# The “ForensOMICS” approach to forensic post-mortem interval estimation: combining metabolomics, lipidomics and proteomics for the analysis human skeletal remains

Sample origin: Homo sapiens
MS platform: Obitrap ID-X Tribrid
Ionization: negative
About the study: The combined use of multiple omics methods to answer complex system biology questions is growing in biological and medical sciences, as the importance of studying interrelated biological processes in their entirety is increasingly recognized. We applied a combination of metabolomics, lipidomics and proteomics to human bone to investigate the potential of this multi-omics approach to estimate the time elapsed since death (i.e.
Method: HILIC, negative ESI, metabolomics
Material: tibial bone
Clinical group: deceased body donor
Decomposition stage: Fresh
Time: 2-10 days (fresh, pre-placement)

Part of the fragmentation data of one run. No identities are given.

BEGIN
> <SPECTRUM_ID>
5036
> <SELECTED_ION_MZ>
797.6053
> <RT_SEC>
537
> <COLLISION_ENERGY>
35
MZ	RelativeIntensity (%)
108.8952	11
109.9431	10
111.0809	28
129.0542	13
173.0810	26
255.2315	31
283.2627	37
310.7350	16
435.9695	18
485.3449	23
513.3749	32
570.5292	19
619.4036	100
668.0090	20
751.5021	56
751.6069	70
END

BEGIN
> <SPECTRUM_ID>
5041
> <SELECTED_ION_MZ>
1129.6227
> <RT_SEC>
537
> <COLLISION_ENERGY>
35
MZ	RelativeIntensity (%)
112.9850	81
115.0829	47
119.1479	51
132.9639	53
133.8526	65
157.8028	61
196.0540	70
251.3098	71
272.6974	70
284.2590	72
353.3108	100
791.7128	75
931.0740	76
END

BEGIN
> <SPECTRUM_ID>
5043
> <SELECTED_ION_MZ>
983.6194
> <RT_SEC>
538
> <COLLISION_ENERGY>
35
MZ	RelativeIntensity (%)
159.8159	11
255.2315	83
281.2469	100
282.2296	12
307.1902	18
463.1780	17
628.4028	15
667.8083	17
797.6490	18
END

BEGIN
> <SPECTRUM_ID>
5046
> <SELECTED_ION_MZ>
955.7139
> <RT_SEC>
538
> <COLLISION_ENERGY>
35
MZ	RelativeIntensity (%)
119.8384	5
123.9124	4
170.0178	6
255.2322	11
624.6655	8
687.4877	12
777.5409	42
819.5818	22
909.6451	100
END

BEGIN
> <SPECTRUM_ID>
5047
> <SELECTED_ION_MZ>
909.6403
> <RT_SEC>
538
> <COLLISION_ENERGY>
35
MZ	RelativeIntensity (%)
96.9594	100
96.9691	30
101.9029	17
103.9445	19
114.8698	18
121.9390	18
131.9516	25
143.1231	22
170.0893	35
214.8477	29
277.8941	31
393.4477	33
463.4962	35
650.9719	40
909.6372	61
END

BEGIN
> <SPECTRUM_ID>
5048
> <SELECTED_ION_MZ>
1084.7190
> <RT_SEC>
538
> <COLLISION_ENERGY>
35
MZ	RelativeIntensity (%)
110.9550	47
112.9847	54
114.9915	53
115.0021	61
136.1619	56
153.8940	54
180.8190	66
457.7279	85
745.0323	100
END

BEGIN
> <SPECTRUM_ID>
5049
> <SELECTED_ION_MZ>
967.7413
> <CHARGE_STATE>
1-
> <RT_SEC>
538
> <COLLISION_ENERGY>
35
MZ	RelativeIntensity (%)
112.9849	12
171.1007	6
180.9718	6
209.1171	31
255.2315	94
256.2339	5
281.2471	100
282.2505	6
291.1944	11
309.1414	6
309.2068	9
327.2161	13
469.5021	6
539.6474	6
771.6370	11
803.6355	12
885.7155	7
967.7358	7
END

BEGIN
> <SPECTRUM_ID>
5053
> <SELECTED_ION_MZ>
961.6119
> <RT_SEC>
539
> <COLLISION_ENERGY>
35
MZ	RelativeIntensity (%)
104.9522	11
146.9603	62
174.9551	100
181.0183	17
188.9417	15
255.2322	25
273.1875	18
281.2475	32
298.7923	16
342.2970	16
348.0432	16
770.0428	17
897.6705	25
915.6901	26
END

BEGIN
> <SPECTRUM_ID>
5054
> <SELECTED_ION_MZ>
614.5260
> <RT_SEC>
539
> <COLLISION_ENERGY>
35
MZ	RelativeIntensity (%)
84.2922	14
119.5199	12
120.3363	11
145.0266	12
147.2876	14
147.2976	19
147.3057	39
147.3164	38
147.3260	23
147.3349	15
173.4065	100
222.0773	13
END

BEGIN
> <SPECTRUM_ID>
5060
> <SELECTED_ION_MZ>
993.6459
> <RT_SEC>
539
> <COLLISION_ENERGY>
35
MZ	RelativeIntensity (%)
112.9848	39
175.0056	4
180.9724	13
209.1168	7
237.8838	4
251.7349	5
255.2330	7
281.2471	100
282.2502	5
283.2629	10
293.2110	5
327.2162	7
442.2631	5
676.9130	5
797.6496	39
END

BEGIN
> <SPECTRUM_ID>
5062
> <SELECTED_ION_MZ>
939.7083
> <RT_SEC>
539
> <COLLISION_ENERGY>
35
MZ	RelativeIntensity (%)
96.0620	14
104.9941	14
108.9250	13
109.0372	18
116.1378	15
182.9895	25
207.7820	20
255.2313	100
384.3635	24
412.7498	24
455.7840	25
488.4060	23
498.4874	22
761.4226	46
893.6202	83
END

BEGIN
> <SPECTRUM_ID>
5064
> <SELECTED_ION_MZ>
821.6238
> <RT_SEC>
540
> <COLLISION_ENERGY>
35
MZ	RelativeIntensity (%)
168.0420	11
771.6349	100
END

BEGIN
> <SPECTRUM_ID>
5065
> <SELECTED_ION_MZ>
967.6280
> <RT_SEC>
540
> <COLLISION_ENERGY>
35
MZ	RelativeIntensity (%)
112.9850	37
155.1068	11
171.1013	10
180.9719	6
209.1172	24
215.2540	6
234.8894	7
253.7935	8
255.2315	100
279.9843	7
281.2471	97
289.6996	7
291.1951	14
311.8321	7
327.2165	15
327.3417	6
343.2728	7
361.4306	7
404.3987	7
459.0717	6
540.6073	8
771.6341	32
END

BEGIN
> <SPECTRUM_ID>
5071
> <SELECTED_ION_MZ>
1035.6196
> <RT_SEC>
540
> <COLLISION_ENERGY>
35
MZ	RelativeIntensity (%)
112.9849	100
136.0849	12
181.0676	14
231.0734	16
236.9404	15
281.2465	35
402.7439	17
484.4566	20
774.9849	17
872.3087	18
948.3488	17
958.3591	19
END

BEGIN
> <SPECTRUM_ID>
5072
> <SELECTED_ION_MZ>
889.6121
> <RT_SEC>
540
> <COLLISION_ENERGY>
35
MZ	RelativeIntensity (%)
102.9562	100
169.8267	50
198.8330	46
205.1243	53
214.1271	49
225.1859	50
243.9771	48
372.1505	55
461.8246	53
509.2089	61
562.4589	64
771.6331	88
789.5156	58
843.6612	89
END

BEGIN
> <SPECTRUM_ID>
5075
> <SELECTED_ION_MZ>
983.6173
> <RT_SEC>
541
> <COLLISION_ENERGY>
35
MZ	RelativeIntensity (%)
111.1355	9
137.0964	10
155.1074	11
177.0612	12
247.8779	13
255.2315	90
281.2469	100
465.5295	15
538.0285	15
553.7985	14
670.2976	15
704.5671	16
871.4886	18
953.6182	16
END

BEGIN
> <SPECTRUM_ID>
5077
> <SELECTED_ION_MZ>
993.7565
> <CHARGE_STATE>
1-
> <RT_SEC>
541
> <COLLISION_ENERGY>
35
MZ	RelativeIntensity (%)
112.9848	17
155.1070	7
180.9722	6
209.1169	7
281.2469	100
283.2621	6
797.6513	18
END

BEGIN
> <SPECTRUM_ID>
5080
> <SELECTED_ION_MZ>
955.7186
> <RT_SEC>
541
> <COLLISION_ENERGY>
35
MZ	RelativeIntensity (%)
96.0805	5
99.9220	4
125.8661	4
171.1659	6
238.2207	7
255.2320	19
305.3713	7
367.0707	6
391.9460	7
444.8806	7
454.2081	7
503.7574	7
573.1305	9
608.3145	7
742.0400	8
777.5380	44
819.5827	17
909.6454	100
END

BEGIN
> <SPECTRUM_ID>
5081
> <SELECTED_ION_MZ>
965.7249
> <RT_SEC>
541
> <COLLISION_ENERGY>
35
MZ	RelativeIntensity (%)
106.9207	5
108.0892	6
111.0475	7
122.9939	6
142.9131	8
171.1013	9
244.7331	11
253.2154	14
255.2314	100
256.2347	12
281.2473	89
282.2504	14
307.1902	14
320.1847	11
384.4006	8
511.2649	10
535.2802	10
603.1833	8
818.4088	9
901.7092	9
END

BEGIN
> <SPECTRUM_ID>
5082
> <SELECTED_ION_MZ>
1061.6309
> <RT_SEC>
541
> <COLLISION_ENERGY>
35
MZ	RelativeIntensity (%)
112.9848	100
121.9223	18
122.1432	16
136.1423	17
172.0521	19
234.7723	23
467.6778	25
534.9181	28
639.3695	27
END

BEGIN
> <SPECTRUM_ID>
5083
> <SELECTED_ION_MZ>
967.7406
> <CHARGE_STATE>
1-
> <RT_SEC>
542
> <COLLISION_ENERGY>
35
MZ	RelativeIntensity (%)
112.9849	45
134.8489	4
152.9762	4
155.1067	13
171.1020	5
180.9716	7
190.8116	5
194.1053	4
196.8254	5
209.1169	19
253.2156	7
255.2315	74
256.2339	6
261.9892	5
281.2470	100
291.1950	6
308.9611	6
309.2058	8
321.9659	5
327.2161	8
468.1487	5
771.6365	41
END

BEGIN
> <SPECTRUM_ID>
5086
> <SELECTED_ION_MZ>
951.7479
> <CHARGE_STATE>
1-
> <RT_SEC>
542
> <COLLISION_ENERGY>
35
MZ	RelativeIntensity (%)
99.0971	24
102.9964	28
112.9849	25
255.2314	73
258.7740	43
281.2469	100
335.1069	44
343.8885	46
419.6763	46
END

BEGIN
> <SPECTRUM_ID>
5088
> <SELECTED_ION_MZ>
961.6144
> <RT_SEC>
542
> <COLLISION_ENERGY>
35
MZ	RelativeIntensity (%)
118.9655	6
131.1602	4
146.9602	43
155.1065	5
174.9549	100
184.0311	6
211.9990	7
245.7502	8
255.2314	9
281.2476	13
311.1136	8
315.3808	7
371.0373	7
915.7099	19
END

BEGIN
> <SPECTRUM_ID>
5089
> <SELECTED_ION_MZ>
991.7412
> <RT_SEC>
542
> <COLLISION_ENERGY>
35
MZ	RelativeIntensity (%)
186.1587	5
255.2315	9
262.9617	5
279.2315	7
281.2471	100
282.2505	6
289.1790	6
388.3368	5
405.2375	5
841.6539	8
886.4585	7
893.7234	5
909.7083	8
927.7266	8
END

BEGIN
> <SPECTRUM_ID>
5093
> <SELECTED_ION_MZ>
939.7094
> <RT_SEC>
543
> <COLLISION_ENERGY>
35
MZ	RelativeIntensity (%)
105.9708	9
110.8584	10
160.1936	16
255.2312	100
304.9984	16
328.0986	17
338.9863	14
368.3538	17
446.8171	16
549.2390	19
574.8101	16
588.4371	20
622.0660	17
684.9147	15
698.6901	18
714.8133	17
761.4214	25
893.6243	70
END

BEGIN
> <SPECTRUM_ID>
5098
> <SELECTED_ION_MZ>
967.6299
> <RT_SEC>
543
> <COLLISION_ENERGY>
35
MZ	RelativeIntensity (%)
112.9849	24
133.9955	7
155.1068	20
160.0364	7
209.1169	16
253.7720	11
255.2315	78
267.1382	9
281.2469	100
309.2038	10
333.7486	10
439.8259	10
771.6348	14
803.6392	16
894.8279	10
END

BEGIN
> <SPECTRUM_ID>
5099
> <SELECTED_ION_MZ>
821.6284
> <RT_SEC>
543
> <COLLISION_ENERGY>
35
MZ	RelativeIntensity (%)
168.0418	18
771.6350	100
END

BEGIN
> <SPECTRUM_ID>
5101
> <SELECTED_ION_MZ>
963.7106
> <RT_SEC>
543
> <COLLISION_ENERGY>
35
MZ	RelativeIntensity (%)
146.9601	4
171.1014	8
174.9549	11
179.1070	5
197.1171	8
203.1059	7
237.1481	9
253.2148	10
255.2315	86
256.0582	4
272.7842	5
279.2316	14
281.2470	100
287.1636	8
306.6757	4
310.3766	4
799.6108	6
813.6564	20
841.6528	34
881.6771	5
899.6945	15
917.7125	9
END

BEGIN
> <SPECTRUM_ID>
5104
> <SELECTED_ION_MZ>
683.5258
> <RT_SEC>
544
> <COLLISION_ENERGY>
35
MZ	RelativeIntensity (%)
505.3184	100
637.4151	40
END

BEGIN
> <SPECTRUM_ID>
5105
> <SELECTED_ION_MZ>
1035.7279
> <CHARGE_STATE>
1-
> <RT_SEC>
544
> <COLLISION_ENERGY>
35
MZ	RelativeIntensity (%)
112.9848	100
115.9996	16
120.8405	13
244.2244	19
257.8568	20
278.9996	20
281.2478	20
282.2524	17
356.3217	17
359.3917	20
375.2552	20
441.6674	22
578.6105	24
779.5485	21
830.5676	25
904.9622	24
END

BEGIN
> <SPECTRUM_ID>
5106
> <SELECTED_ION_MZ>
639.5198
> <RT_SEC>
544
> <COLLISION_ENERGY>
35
MZ	RelativeIntensity (%)
106.9941	83
141.0347	77
142.1512	93
180.8178	87
319.3600	100
488.7199	85
571.4814	93
END

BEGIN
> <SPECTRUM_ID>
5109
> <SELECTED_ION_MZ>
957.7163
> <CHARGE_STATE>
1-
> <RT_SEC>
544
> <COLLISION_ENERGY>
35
MZ	RelativeIntensity (%)
125.9124	12
157.9120	14
167.1016	18
187.9651	15
193.9268	15
221.0523	19
255.2317	100
281.2467	30
313.0807	18
313.7874	17
415.2337	20
739.0573	20
779.5394	32
911.6473	67
END

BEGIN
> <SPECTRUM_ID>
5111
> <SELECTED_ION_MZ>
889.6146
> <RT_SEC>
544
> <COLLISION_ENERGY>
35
MZ	RelativeIntensity (%)
102.9351	59
102.9563	63
103.1171	46
104.8725	45
636.7220	100
641.4611	89
668.0632	100
735.0062	94
END

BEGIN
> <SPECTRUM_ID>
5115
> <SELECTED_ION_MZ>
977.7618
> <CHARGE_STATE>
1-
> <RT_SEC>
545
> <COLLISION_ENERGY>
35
MZ	RelativeIntensity (%)
113.0774	13
117.0496	13
127.8568	13
138.9708	16
159.0912	16
165.1776	19
172.1622	17
255.2307	50
281.2467	100
347.8616	24
351.8690	19
390.1545	20
546.8824	18
607.8712	19
617.3550	21
913.7168	21
967.3498	21
END

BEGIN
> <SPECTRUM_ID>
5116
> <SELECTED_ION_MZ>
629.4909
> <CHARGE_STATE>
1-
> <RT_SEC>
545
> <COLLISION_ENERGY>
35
MZ	RelativeIntensity (%)
100.0261	91
147.9585	90
155.1015	96
197.2401	89
208.0875	87
246.9464	92
264.0162	89
288.9960	77
459.6951	81
461.6980	85
553.1296	89
596.2906	100
END

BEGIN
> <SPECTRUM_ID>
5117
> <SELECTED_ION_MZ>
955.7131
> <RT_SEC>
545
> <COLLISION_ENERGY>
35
MZ	RelativeIntensity (%)
234.9034	4
255.2304	7
281.2469	6
336.8253	4
361.9334	4
451.4056	4
675.3820	4
687.4874	5
761.5044	7
776.5458	6
777.5432	31
819.5818	22
825.3565	4
837.2406	5
891.6230	8
909.6458	100
END

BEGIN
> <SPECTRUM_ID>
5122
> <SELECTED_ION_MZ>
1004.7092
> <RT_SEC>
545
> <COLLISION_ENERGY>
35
MZ	RelativeIntensity (%)
125.8393	23
134.8608	24
166.9842	29
241.8185	36
281.2465	100
308.0589	34
392.3278	36
455.7723	34
474.5623	33
565.1114	39
695.4177	33
705.3896	31
777.6669	42
814.1219	39
946.8624	38
958.7233	60
END

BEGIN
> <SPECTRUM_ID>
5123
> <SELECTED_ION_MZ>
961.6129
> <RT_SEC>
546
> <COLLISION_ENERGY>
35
MZ	RelativeIntensity (%)
136.9370	21
142.0535	20
146.9600	40
170.0796	19
174.9550	100
181.9215	24
204.1366	19
250.2794	22
253.2154	28
255.2312	35
279.1043	25
281.2466	50
302.8026	26
319.8730	26
336.0833	24
349.8635	27
351.6590	25
386.3795	22
495.9146	24
END

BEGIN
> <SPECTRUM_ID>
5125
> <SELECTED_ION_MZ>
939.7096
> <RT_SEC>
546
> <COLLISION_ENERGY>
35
MZ	RelativeIntensity (%)
98.8874	8
105.9704	7
114.8603	9
216.0637	13
253.2162	15
255.2316	100
281.2464	15
528.6251	12
566.5146	16
575.2568	11
761.4176	18
805.5877	12
842.8370	13
854.3330	15
893.6224	65
932.8335	13
939.7014	17
END

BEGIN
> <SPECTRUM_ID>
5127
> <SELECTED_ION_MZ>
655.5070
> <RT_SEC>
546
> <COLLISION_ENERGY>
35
MZ	RelativeIntensity (%)
84.9898	86
85.8741	80
101.0168	93
185.2310	85
286.7255	100
316.7408	88
432.7840	92
END

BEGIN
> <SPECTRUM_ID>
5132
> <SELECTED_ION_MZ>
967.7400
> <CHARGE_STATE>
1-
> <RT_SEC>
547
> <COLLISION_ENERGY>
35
MZ	RelativeIntensity (%)
155.1068	11
160.8636	5
184.8158	6
209.1167	13
255.2316	98
281.2470	100
282.2508	10
309.2054	10
327.2166	11
370.9952	7
421.2694	7
446.3206	7
460.0769	7
492.1469	7
572.3637	7
625.7244	8
697.3424	7
791.6317	8
803.6367	10
END

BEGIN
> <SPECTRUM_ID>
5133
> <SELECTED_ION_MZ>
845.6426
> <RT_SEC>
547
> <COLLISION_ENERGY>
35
MZ	RelativeIntensity (%)
94.8953	21
135.8421	35
138.8508	32
143.9833	36
164.0881	36
181.8668	35
235.9064	43
237.9876	42
331.9045	42
385.3220	57
403.6570	49
610.1794	49
618.5770	53
633.2706	45
785.6532	96
845.6476	100
END

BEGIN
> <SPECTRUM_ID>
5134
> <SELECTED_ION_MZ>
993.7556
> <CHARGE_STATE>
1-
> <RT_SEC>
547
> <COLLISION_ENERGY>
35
MZ	RelativeIntensity (%)
112.9848	13
155.1068	12
209.1169	7
281.2468	100
282.2510	6
291.1952	5
309.2053	8
797.6506	5
947.7178	6
END

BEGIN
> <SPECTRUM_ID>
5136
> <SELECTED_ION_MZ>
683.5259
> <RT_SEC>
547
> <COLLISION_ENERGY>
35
MZ	RelativeIntensity (%)
505.3181	100
637.4146	41
END

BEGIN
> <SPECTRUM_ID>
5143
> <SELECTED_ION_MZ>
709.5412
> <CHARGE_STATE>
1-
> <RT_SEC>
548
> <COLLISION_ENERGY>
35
MZ	RelativeIntensity (%)
112.9854	58
171.9626	55
281.2488	100
514.4982	65
688.7203	59
END

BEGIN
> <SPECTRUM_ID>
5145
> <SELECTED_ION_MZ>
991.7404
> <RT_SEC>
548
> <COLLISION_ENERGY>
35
MZ	RelativeIntensity (%)
255.2315	7
279.2326	7
281.2470	100
282.2500	14
307.1900	10
813.6208	4
827.6354	7
837.5199	5
841.6613	5
909.7148	5
927.7242	15
END

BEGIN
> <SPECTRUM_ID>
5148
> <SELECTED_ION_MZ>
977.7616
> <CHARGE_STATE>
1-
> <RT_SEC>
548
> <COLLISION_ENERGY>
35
MZ	RelativeIntensity (%)
97.9388	10
100.0060	12
107.8802	10
114.0748	11
120.0799	12
121.1290	12
131.9441	12
138.8867	12
217.2119	15
236.7919	14
255.2328	18
281.2473	100
311.2216	18
312.3167	17
313.8459	16
370.8996	18
392.8998	18
416.0627	18
469.8260	17
595.6594	17
799.4730	17
977.7569	18
END

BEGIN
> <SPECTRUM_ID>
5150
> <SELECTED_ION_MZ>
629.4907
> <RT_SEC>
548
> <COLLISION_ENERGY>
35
MZ	RelativeIntensity (%)
85.0841	88
94.9462	100
365.3253	100
423.2337	86
END

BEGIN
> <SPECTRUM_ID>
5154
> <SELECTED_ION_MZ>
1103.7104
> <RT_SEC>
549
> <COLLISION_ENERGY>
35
MZ	RelativeIntensity (%)
112.9848	100
120.9853	43
141.1418	46
178.8035	53
181.8076	47
183.0828	45
232.2943	61
309.1528	55
368.1539	56
662.1674	62
819.4385	73
1057.8678	79
END

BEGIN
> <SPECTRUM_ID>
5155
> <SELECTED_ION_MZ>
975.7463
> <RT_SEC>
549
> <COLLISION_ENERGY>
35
MZ	RelativeIntensity (%)
97.0029	5
116.8561	7
128.1327	7
152.0443	6
164.7989	7
254.2696	9
281.2470	100
298.8577	9
309.2053	10
320.2657	9
797.5565	21
911.7228	32
END

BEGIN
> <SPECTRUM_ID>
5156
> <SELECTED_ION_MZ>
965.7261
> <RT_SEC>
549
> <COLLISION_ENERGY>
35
MZ	RelativeIntensity (%)
125.0963	6
153.0914	7
167.1070	7
213.1113	4
217.0010	4
221.1163	6
255.2315	100
256.2355	7
281.2471	80
282.2502	8
289.1792	10
307.1900	14
407.3553	4
431.3530	5
562.1590	5
723.3391	4
745.8665	5
789.6198	6
815.6422	15
843.6592	7
883.7001	13
901.7083	19
END

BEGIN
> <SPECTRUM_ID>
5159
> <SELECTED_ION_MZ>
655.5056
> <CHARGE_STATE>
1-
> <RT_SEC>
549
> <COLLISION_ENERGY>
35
MZ	RelativeIntensity (%)
96.9788	93
107.9119	75
128.0269	83
144.9734	89
210.9508	92
237.1810	100
276.1240	89
386.1435	87
427.8779	87
551.6298	91
END

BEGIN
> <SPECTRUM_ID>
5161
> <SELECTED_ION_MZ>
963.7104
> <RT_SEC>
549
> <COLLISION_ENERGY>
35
MZ	RelativeIntensity (%)
167.9148	5
171.1018	11
237.1480	10
247.1321	6
253.2164	6
255.2315	89
268.2868	5
281.2471	100
286.9512	5
287.1637	12
305.1740	14
342.8977	5
354.7269	5
498.5100	5
577.4103	5
606.8488	5
731.5452	5
751.5972	5
813.6578	40
841.6527	49
881.6839	7
899.6948	21
END

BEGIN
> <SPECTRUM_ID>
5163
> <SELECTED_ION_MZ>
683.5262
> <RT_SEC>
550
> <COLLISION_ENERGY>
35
MZ	RelativeIntensity (%)
505.3184	100
637.4153	43
END

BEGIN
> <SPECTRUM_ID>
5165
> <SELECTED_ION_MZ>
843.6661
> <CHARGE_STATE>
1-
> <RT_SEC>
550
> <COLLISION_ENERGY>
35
MZ	RelativeIntensity (%)
89.0849	11
110.0354	12
144.9028	19
160.8109	15
169.9176	16
177.0702	16
392.6860	17
432.0125	21
785.6498	100
END

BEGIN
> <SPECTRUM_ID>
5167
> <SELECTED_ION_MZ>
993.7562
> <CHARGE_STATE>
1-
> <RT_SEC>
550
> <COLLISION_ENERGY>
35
MZ	RelativeIntensity (%)
155.1066	9
209.1175	8
281.2469	100
282.2503	10
327.2161	5
947.7139	4
END

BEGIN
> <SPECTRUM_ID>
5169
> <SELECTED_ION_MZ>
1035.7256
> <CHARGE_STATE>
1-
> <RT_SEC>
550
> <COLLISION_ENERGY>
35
MZ	RelativeIntensity (%)
109.0117	18
112.9848	100
188.1564	26
320.9568	31
410.0542	29
430.2206	30
528.4708	29
727.1588	38
990.7397	100
1022.8379	35
END

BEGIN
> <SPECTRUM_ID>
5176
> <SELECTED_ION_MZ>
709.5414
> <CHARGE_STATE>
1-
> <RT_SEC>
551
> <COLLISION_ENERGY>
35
MZ	RelativeIntensity (%)
177.0232	94
294.2845	92
430.0702	100
505.3885	91
END

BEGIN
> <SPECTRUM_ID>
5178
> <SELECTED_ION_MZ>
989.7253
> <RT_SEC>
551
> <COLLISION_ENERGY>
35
MZ	RelativeIntensity (%)
171.1015	7
219.1373	6
237.1483	5
247.1328	6
255.2314	7
281.2469	100
603.4230	4
839.6736	17
867.6685	20
907.6984	6
921.5972	4
925.7100	12
943.7858	8
END

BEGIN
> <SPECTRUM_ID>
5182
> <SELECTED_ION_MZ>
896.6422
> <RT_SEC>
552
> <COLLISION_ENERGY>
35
MZ	RelativeIntensity (%)
96.9919	21
103.9275	21
112.9850	100
115.9796	22
187.9629	34
205.0253	35
206.1230	36
245.0257	32
292.9263	34
321.8475	35
322.0825	36
345.9782	40
572.2040	44
638.0658	45
646.1876	39
727.7295	44
758.5751	37
850.5734	62
END

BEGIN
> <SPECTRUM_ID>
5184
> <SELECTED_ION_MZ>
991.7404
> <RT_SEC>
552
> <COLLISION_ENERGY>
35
MZ	RelativeIntensity (%)
255.2316	8
281.2469	100
282.2505	11
283.2630	4
289.1790	6
307.1902	6
841.6581	5
869.6756	5
909.7103	10
927.7234	15
END

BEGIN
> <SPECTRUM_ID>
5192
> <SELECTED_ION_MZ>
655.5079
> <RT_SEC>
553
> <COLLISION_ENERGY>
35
MZ	RelativeIntensity (%)
186.1483	83
207.8147	96
328.7837	84
595.1409	100
END

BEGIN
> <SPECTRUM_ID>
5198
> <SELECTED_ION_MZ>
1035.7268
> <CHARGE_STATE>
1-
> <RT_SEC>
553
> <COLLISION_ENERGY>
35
MZ	RelativeIntensity (%)
112.9848	61
129.1450	18
141.9279	20
153.0347	19
234.8535	24
239.7599	25
269.1902	27
281.2478	44
414.8386	24
437.2290	26
533.9053	26
647.7104	30
760.6650	28
990.7407	100
1006.9777	29
END
